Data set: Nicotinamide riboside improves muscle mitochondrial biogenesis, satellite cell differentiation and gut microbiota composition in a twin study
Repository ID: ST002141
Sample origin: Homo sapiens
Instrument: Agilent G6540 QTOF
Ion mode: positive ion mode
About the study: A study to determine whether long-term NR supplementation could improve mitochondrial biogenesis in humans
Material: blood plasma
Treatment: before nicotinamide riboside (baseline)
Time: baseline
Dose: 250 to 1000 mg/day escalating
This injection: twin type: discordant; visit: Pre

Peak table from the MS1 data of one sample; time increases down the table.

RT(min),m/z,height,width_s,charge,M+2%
11.15,294.206,4.5e2,4,-,-
11.15,152.098,3.8e2,6,-,-
11.16,213.196,5.0e2,12,-,-
11.16,711.211,3.9e2,10,-,-
11.17,133.077,7.2e2,7,-,-
11.17,672.525,6.7e2,12,-,-
11.17,224.131,5.1e2,4,-,-
11.17,508.543,4.9e2,13,-,-
11.17,209.161,4.6e2,6,-,-
11.17,116.071,3.9e2,11,-,-
11.18,337.326,7.1e2,10,-,-
11.18,279.159,6.5e2,6,-,-
11.18,688.519,5.5e2,9,-,-
11.19,245.193,5.8e2,12,-,-
11.19,183.101,5.6e2,12,-,-
11.19,169.086,5.2e2,22,-,-
11.19,484.410,5.2e2,9,-,-
11.19,758.573,4.7e2,10,-,-
11.19,300.290,4.5e2,23,-,-
11.19,183.138,3.9e2,4,-,-
11.19,149.069,3.8e2,3,-,-
11.20,206.190,7.0e2,6,-,-
11.20,213.145,6.7e2,5,-,-
11.20,462.316,6.6e2,10,-,-
11.20,277.200,6.6e2,17,-,-
11.20,289.290,5.6e2,5,-,-
11.20,171.103,4.9e2,11,-,-
11.20,227.211,4.9e2,8,-,-
11.20,476.302,4.2e2,7,-,-
11.21,311.185,4.6e2,4,-,-
11.21,782.568,4.2e2,23,-,-
11.22,223.216,5.7e2,9,-,-
11.22,454.369,5.5e2,5,-,-
11.22,181.134,4.9e2,7,-,-
11.22,572.453,4.7e2,7,-,-
11.23,601.470,7.1e2,6,-,-
11.23,251.185,5.7e2,12,-,-
11.23,645.495,5.7e2,19,-,-
11.23,300.201,5.6e2,10,-,-
11.24,758.568,7.2e2,21,1,-
11.24,396.357,4.9e2,4,-,-
11.24,131.081,4.8e2,6,-,-
11.24,746.561,3.8e2,14,-,-
11.25,193.143,1.2e3,4,-,-
11.25,147.983,7.4e2,4,-,-
11.25,462.323,6.9e2,24,-,-
11.25,225.126,5.7e2,6,-,-
11.26,325.202,7.4e2,23,-,-
11.26,466.370,5.1e2,15,-,-
11.27,283.174,6.3e2,20,-,-
11.27,440.382,5.5e2,7,-,-
11.27,288.254,4.8e2,13,-,-
11.28,139.050,1.2e3,7,-,-
11.28,195.148,1.0e3,12,-,-
11.28,344.231,5.7e2,10,-,-
11.28,198.185,5.4e2,8,-,-
11.28,110.060,5.2e2,7,-,-
11.29,334.311,9.1e2,9,-,-
11.29,256.263,8.9e2,12,-,-
11.29,243.135,5.9e2,16,-,-
11.30,237.232,6.6e2,19,-,-
11.30,760.583,5.0e2,16,-,-
11.30,225.198,4.3e2,6,-,-
11.30,252.125,4.0e2,4,-,-
11.31,423.350,4.5e2,7,-,-
11.31,548.400,4.0e2,3,-,-
11.32,251.155,7.4e2,8,-,-
11.32,199.126,7.2e2,5,-,-
11.32,138.102,6.1e2,4,-,-
11.32,406.201,3.9e2,5,-,-
11.33,227.171,1.8e3,7,-,-
11.33,334.308,7.6e2,30,-,-
11.33,256.174,7.0e2,4,-,-
11.33,279.159,5.8e2,13,-,-
11.33,313.331,4.8e2,9,-,-
11.33,437.371,4.1e2,15,-,-
11.34,227.174,1.7e3,21,-,-
11.34,256.261,8.5e2,4,-,-
11.34,209.164,6.4e2,6,-,-
11.36,199.130,1.0e3,21,-,-
11.36,356.316,6.3e2,7,-,-
11.36,208.169,5.1e2,23,-,-
11.36,645.498,5.0e2,5,-,-
11.36,379.325,5.0e2,15,-,-
11.36,133.076,5.0e2,9,-,-
11.36,508.546,4.8e2,4,-,-
11.36,432.283,4.2e2,4,-,-
11.36,153.138,4.2e2,10,-,-
11.36,96.043,3.9e2,5,-,-
11.37,147.983,7.1e2,9,-,-
11.37,454.374,6.7e2,18,-,-
11.37,319.286,5.8e2,18,-,-
11.37,484.384,5.1e2,4,-,-
11.37,289.292,4.9e2,5,-,-
11.37,161.070,4.5e2,4,-,-
11.37,240.196,4.3e2,19,-,-
11.38,337.324,7.4e2,6,-,-
11.38,181.170,6.0e2,9,-,-
11.38,452.357,5.0e2,5,-,-
11.38,356.076,4.9e2,18,-,-
11.38,298.047,4.9e2,7,-,-
11.38,149.023,4.0e2,11,-,-
11.39,245.193,6.1e2,18,-,-
11.39,300.202,5.8e2,4,-,-
11.40,367.376,4.3e2,6,-,-
11.40,605.390,4.3e2,6,-,-
11.40,297.244,4.0e2,12,-,-
11.40,396.332,4.0e2,4,-,-
11.41,213.142,8.0e2,11,-,-
11.41,311.184,5.0e2,9,-,-
11.41,462.319,4.9e2,20,-,-
11.41,294.207,4.7e2,30,-,-
11.41,223.987,4.6e2,6,-,-
11.41,406.203,4.3e2,6,-,-
11.41,711.210,4.2e2,12,-,-
11.41,371.325,3.9e2,6,-,-
11.42,325.201,8.8e2,13,-,-
11.42,131.162,6.1e2,8,-,-
11.42,365.346,5.9e2,37,-,-
11.42,144.138,4.1e2,26,-,-
11.43,213.196,8.2e2,26,-,-
11.43,234.097,7.2e2,33,-,-
11.43,392.291,5.5e2,4,-,-
11.43,354.337,5.2e2,20,-,-
11.43,251.158,4.6e2,6,-,-
11.43,235.133,4.6e2,12,-,-
11.43,196.129,4.6e2,6,-,-
11.43,344.230,4.4e2,13,-,-
11.43,673.528,4.2e2,9,-,-
11.43,352.325,4.1e2,3,-,-
11.44,90.935,9.9e2,16,-,-
11.44,234.100,5.4e2,7,-,-
11.45,272.258,5.7e2,10,-,-
11.45,172.097,5.6e2,5,-,-
11.45,121.087,5.1e2,8,-,-
11.45,289.296,5.0e2,6,-,-
11.45,703.542,4.5e2,10,-,-
11.46,422.349,6.2e2,7,-,-
11.46,89.060,6.1e2,25,-,-
11.46,440.359,5.0e2,5,-,-
11.46,295.229,3.8e2,4,-,-
11.46,252.125,3.8e2,7,-,-
11.47,349.295,4.4e2,24,-,-
11.47,142.123,4.0e2,8,-,-
11.48,262.255,9.5e2,12,-,-
11.48,392.286,5.9e2,6,-,-
11.48,498.398,5.5e2,15,-,-
11.48,123.055,5.4e2,10,-,-
11.48,255.206,4.4e2,19,-,-
11.48,313.331,4.2e2,7,-,-
11.49,277.199,9.1e2,12,-,-
11.49,237.232,6.7e2,12,-,-
11.49,242.222,4.8e2,14,-,-
11.50,294.254,4.7e2,6,-,-
11.50,708.510,4.0e2,16,-,-
11.51,257.222,8.4e2,41,-,-
11.51,172.133,5.2e2,10,-,-
11.51,92.933,5.0e2,7,-,-
11.51,406.203,4.7e2,13,-,-
11.52,244.265,6.3e2,5,-,-
11.52,437.368,5.3e2,11,-,-
11.52,297.246,4.5e2,8,-,-
11.52,383.399,4.0e2,8,-,-
11.53,385.351,8.9e2,26,-,-
11.53,198.185,5.6e2,15,-,-
11.53,396.354,5.6e2,10,-,-
11.53,566.571,4.9e2,24,-,-
11.54,107.069,8.1e2,4,-,-
11.54,422.345,7.3e2,6,-,-
11.54,147.054,5.6e2,7,-,-
11.54,226.122,5.1e2,9,-,-
11.54,183.143,3.8e2,5,-,-
11.55,381.341,9.1e2,43,-,-
11.56,181.169,6.8e2,6,-,-
11.56,313.328,5.8e2,6,-,-
11.56,150.075,5.5e2,9,-,-
11.56,213.144,5.1e2,6,-,-
11.56,149.023,4.7e2,6,-,-
11.56,133.076,4.4e2,14,-,-
11.56,223.990,3.9e2,6,-,-
11.57,334.310,8.4e2,8,-,-
11.57,200.164,7.7e2,10,-,-
11.57,164.143,5.5e2,17,-,-
11.57,440.388,4.9e2,5,-,-
11.57,153.138,4.7e2,15,-,-
11.57,208.134,4.0e2,8,-,-
11.58,325.205,5.4e2,10,-,-
11.58,74.096,4.9e2,10,-,-
11.58,126.108,4.2e2,5,-,-
11.58,394.316,4.2e2,10,-,-
11.59,280.239,6.0e2,4,-,-
11.60,203.064,1.1e3,57,-,-
11.60,378.325,9.7e2,40,-,-
11.60,337.324,6.2e2,7,-,-
11.60,141.101,5.4e2,3,-,-
11.60,343.295,4.7e2,16,-,-
11.60,103.049,4.7e2,10,-,-
11.60,542.432,4.7e2,5,-,-
11.61,136.051,9.7e2,43,-,-
11.61,242.219,8.5e2,2,-,-
11.61,422.348,5.8e2,16,-,-
11.61,306.280,5.3e2,23,-,-
11.62,585.476,6.4e2,15,-,-
11.62,224.132,5.9e2,9,-,-
11.62,312.164,5.1e2,4,-,-
11.62,183.100,4.5e2,9,-,-
11.63,319.282,7.3e2,12,-,-
11.63,124.039,5.1e2,16,-,-
11.63,256.227,5.0e2,12,-,-
11.63,123.054,4.3e2,5,-,-
11.63,470.385,4.0e2,10,-,-
11.64,223.216,6.7e2,4,-,-
11.64,209.164,6.3e2,20,-,-
11.65,372.347,8.1e2,3,-,-
11.65,142.122,4.2e2,8,-,-
11.66,145.076,6.5e2,7,-,-
11.66,429.338,5.6e2,9,-,-
11.66,558.443,4.7e2,11,-,-
11.67,256.173,6.6e2,5,-,-
11.67,300.201,6.2e2,23,-,-
11.67,352.315,5.2e2,7,-,-
11.67,382.334,4.3e2,8,-,-
11.67,312.158,4.0e2,7,-,-
11.68,168.123,9.5e2,20,-,-
11.68,365.342,7.0e2,18,-,-
11.68,283.175,5.4e2,12,-,-
11.68,311.186,4.7e2,9,-,-
11.68,121.087,4.7e2,12,-,-
11.69,193.143,9.9e2,10,-,-
11.69,237.231,6.8e2,5,-,-
11.69,290.285,5.9e2,27,-,-
11.69,466.371,4.0e2,4,-,-
11.70,391.341,1.1e3,18,-,-
11.70,243.206,9.6e2,7,-,-
11.70,235.132,5.3e2,2,-,-
11.71,176.143,5.9e2,12,-,-
11.71,453.341,5.8e2,7,-,-
11.71,356.318,5.4e2,7,-,-
11.71,128.107,4.2e2,4,-,-
11.71,223.219,3.9e2,12,-,-
11.72,227.173,1.9e3,13,-,-
11.72,169.087,4.8e2,13,-,-
11.73,394.164,9.3e2,22,-,-
11.73,383.400,5.1e2,10,-,-
11.73,708.507,4.5e2,9,-,-
11.74,211.170,7.9e2,7,-,-
11.74,213.141,6.7e2,11,-,-
11.74,440.379,5.5e2,21,-,-
11.75,195.185,8.9e2,9,-,-
11.75,216.196,5.2e2,9,-,-
11.75,197.127,4.9e2,6,-,-
11.75,732.542,4.5e2,6,-,-
11.76,325.202,7.9e2,7,-,-
11.76,215.175,5.3e2,5,-,-
11.76,142.122,5.0e2,9,-,-
11.77,125.090,1.0e3,33,-,-
11.77,242.221,8.7e2,16,-,-
11.77,208.168,5.2e2,5,-,-
11.77,114.065,4.9e2,4,-,-
11.77,183.104,4.6e2,3,-,-
11.77,407.333,4.1e2,23,-,-
11.78,391.341,6.8e2,19,-,-
11.78,279.161,5.6e2,24,-,-
11.78,369.347,5.1e2,28,-,-
11.78,288.254,5.0e2,10,-,-
11.78,146.061,4.1e2,7,-,-
11.78,184.144,4.0e2,7,-,-
11.79,334.308,8.0e2,7,-,-
11.79,181.169,6.3e2,6,-,-
11.79,226.122,5.5e2,21,-,-
11.79,352.321,4.8e2,10,-,-
11.79,172.955,4.3e2,7,-,-
11.79,528.428,4.2e2,12,-,-
11.79,604.386,4.2e2,17,-,-
11.79,679.515,4.1e2,7,-,-
11.80,322.285,9.9e2,36,-,-
11.80,258.207,5.8e2,4,-,-
11.81,245.194,7.0e2,33,-,-
11.81,224.130,5.9e2,9,-,-
11.81,185.166,5.7e2,5,-,-
11.81,172.098,4.7e2,6,-,-
11.81,116.071,4.2e2,16,-,-
11.81,242.147,3.9e2,8,-,-
11.82,223.990,5.6e2,12,-,-
11.82,572.462,4.6e2,3,-,-
11.82,178.124,4.3e2,14,-,-
11.83,199.129,1.3e3,28,-,-
11.83,195.149,1.3e3,35,-,-
11.83,542.425,5.2e2,4,-,-
11.83,153.102,5.0e2,9,-,-
11.83,498.397,4.4e2,13,-,-
11.83,163.132,4.2e2,4,-,-
11.84,408.332,6.8e2,30,-,-
11.84,354.336,6.3e2,16,-,-
11.84,126.110,5.7e2,18,-,-
11.85,396.360,6.3e2,9,-,-
11.85,172.170,5.6e2,16,-,-
11.85,244.263,4.8e2,17,-,-
11.85,145.077,4.5e2,9,-,-
11.86,277.199,7.4e2,30,-,-
11.86,289.292,6.5e2,5,-,-
11.86,454.374,5.9e2,12,-,-
11.86,426.363,4.4e2,5,-,-
11.86,406.200,4.0e2,18,-,-
11.87,385.348,8.9e2,9,-,-
11.87,181.171,5.1e2,10,-,-
11.88,157.133,7.8e2,7,-,-
11.88,128.107,6.0e2,26,-,-
11.88,251.181,5.7e2,4,-,-
11.88,295.224,4.2e2,4,-,-
11.88,209.160,4.0e2,3,-,-
11.88,144.137,3.9e2,8,-,-
11.89,213.145,1.0e3,6,-,-
11.89,378.323,9.7e2,4,1,-
11.89,272.259,8.6e2,6,-,-
11.89,272.223,5.4e2,6,-,-
11.89,127.086,4.6e2,29,-,-
11.91,72.044,7.5e2,7,-,-
11.91,216.195,5.4e2,15,-,-
11.91,344.230,3.9e2,6,-,-
11.92,283.178,5.5e2,4,-,-
11.92,223.988,5.3e2,9,-,-
11.92,364.307,5.2e2,10,-,-
11.93,381.340,8.0e2,12,-,-
11.93,422.349,6.9e2,5,-,-
11.93,224.127,6.4e2,7,-,-
11.93,365.345,5.8e2,15,-,-
11.93,199.181,5.8e2,17,-,-
11.93,235.133,5.0e2,11,-,-
11.93,498.418,4.7e2,4,-,-
11.93,225.196,4.6e2,9,-,-
11.93,196.126,4.5e2,10,-,-
11.93,167.116,3.9e2,13,-,-
11.94,208.171,8.5e2,2,-,-
11.94,133.077,6.7e2,8,-,-
11.94,200.165,5.0e2,5,-,-
11.94,197.128,4.5e2,16,-,-
11.94,318.024,4.5e2,7,-,-
11.94,89.060,4.1e2,19,-,-
11.94,383.399,4.0e2,17,-,-
11.94,280.263,3.9e2,4,-,-
11.95,156.139,4.2e2,9,-,-
11.95,520.342,4.0e2,5,-,-
11.95,484.408,4.0e2,7,-,-
11.96,279.159,7.8e2,18,-,-
11.96,675.670,5.9e2,5,-,-
11.97,227.173,1.7e3,23,-,-
11.97,289.294,5.1e2,4,-,-
11.97,313.332,4.4e2,6,-,-
11.98,356.316,7.1e2,6,-,-
11.98,141.102,6.8e2,10,-,-
11.98,112.039,4.9e2,13,-,-
11.98,400.220,4.3e2,6,-,-
11.98,142.123,3.9e2,6,-,-
11.99,122.080,1.0e3,7,-,-
11.99,134.096,7.9e2,9,-,-
11.99,171.149,6.7e2,21,-,-
11.99,585.477,6.4e2,13,-,-
11.99,149.024,5.5e2,6,-,-
11.99,121.088,4.9e2,5,-,-
11.99,566.573,4.7e2,7,-,-
11.99,369.347,4.0e2,6,-,-
12.00,114.063,7.5e2,9,-,-
12.00,392.291,6.8e2,13,-,-
12.00,716.550,4.0e2,24,-,-
12.00,204.068,4.0e2,6,-,-
12.01,199.130,1.3e3,21,-,-
12.01,378.326,9.6e2,21,-,-
12.01,319.286,6.5e2,18,-,-
12.01,277.197,5.0e2,5,-,-
12.01,313.327,4.6e2,4,-,-
12.01,352.321,4.6e2,4,-,-
12.01,196.150,4.4e2,9,-,-
12.01,327.203,4.1e2,2,-,-
12.02,337.326,9.4e2,26,-,-
12.02,256.175,6.1e2,12,-,-
12.02,280.238,5.6e2,35,-,-
12.02,230.173,5.1e2,13,-,-
12.02,344.229,4.9e2,7,-,-
12.02,484.397,4.3e2,9,-,-
12.03,257.222,8.1e2,6,-,-
12.03,213.138,7.1e2,8,-,-
12.03,394.317,5.2e2,7,-,-
12.04,243.207,8.9e2,32,-,-
12.04,421.353,5.7e2,10,-,-
12.04,454.374,5.2e2,7,-,-
12.04,211.142,4.9e2,8,-,-
12.05,372.346,5.9e2,3,-,-
12.05,496.341,5.7e2,24,-,-
12.05,234.097,5.1e2,10,-,-
12.05,288.255,4.4e2,10,-,-
12.06,159.157,1.0e3,16,-,-
12.06,178.159,7.3e2,8,-,-
12.06,676.677,4.9e2,23,-,-
12.06,125.070,4.7e2,13,-,-
12.07,92.933,5.6e2,20,-,-
12.07,172.132,5.4e2,6,-,-
12.07,294.208,5.0e2,6,-,-
12.08,213.195,7.3e2,15,-,-
12.08,133.081,6.1e2,5,-,-
